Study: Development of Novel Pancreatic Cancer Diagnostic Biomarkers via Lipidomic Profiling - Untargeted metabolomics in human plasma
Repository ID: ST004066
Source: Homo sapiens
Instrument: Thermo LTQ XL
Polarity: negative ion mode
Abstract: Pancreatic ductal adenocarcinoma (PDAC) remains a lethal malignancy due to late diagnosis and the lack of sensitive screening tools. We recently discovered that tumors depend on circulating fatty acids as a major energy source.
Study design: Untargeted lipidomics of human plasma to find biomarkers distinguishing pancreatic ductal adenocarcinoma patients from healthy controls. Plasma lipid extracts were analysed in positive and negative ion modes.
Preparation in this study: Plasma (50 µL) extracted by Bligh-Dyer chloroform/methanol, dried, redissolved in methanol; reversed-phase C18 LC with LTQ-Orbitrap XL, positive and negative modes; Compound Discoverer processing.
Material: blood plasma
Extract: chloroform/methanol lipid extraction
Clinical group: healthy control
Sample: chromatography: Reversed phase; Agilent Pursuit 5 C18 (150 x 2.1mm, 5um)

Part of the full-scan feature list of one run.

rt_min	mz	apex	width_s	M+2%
0.28	164.927	4.2e4	5	-
0.38	89.024	5.6e4	7	-
0.44	91.004	2.5e5	3	-
0.57	91.004	2.9e5	4	-
0.57	89.024	7.3e4	10	-
0.57	132.867	5.5e4	6	-
0.70	91.004	3.9e5	4	-
1.06	160.842	7.4e5	3	-
1.06	162.839	7.2e5	3	-
1.06	164.836	2.3e5	3	-
1.10	94.925	1.2e6	9	-
1.10	92.928	1.1e6	9	-
1.10	150.886	8.8e5	5	-
1.10	152.883	8.6e5	5	-
1.10	268.800	7.4e5	5	-
1.10	210.842	5.5e5	5	-
1.10	266.803	4.8e5	4	-
1.10	270.797	4.8e5	4	-
1.10	208.844	4.4e5	5	-
1.10	154.880	2.8e5	4	-
1.10	212.839	2.8e5	5	-
1.11	215.032	3.9e6	9	34
1.12	284.774	2.4e5	3	-
1.12	162.912	1.9e5	5	-
1.15	218.873	2.5e5	7	-
1.15	278.829	2.1e5	3	-
1.15	220.870	2.8e5	7	-
1.17	228.902	3.3e5	10	-
1.17	160.915	3.2e5	10	-
1.18	91.004	3.3e5	18	-
1.19	179.056	1.6e6	11	-
1.19	230.899	2.1e5	8	-
1.20	102.957	1.7e6	9	-
1.20	225.060	1.4e6	11	-
1.20	104.954	5.8e5	10	-
1.20	89.024	3.8e5	12	-
1.23	170.944	3.9e5	10	-
1.23	296.889	1.7e5	4	-
1.24	112.985	2.6e6	9	-
1.24	128.959	2.4e5	5	-
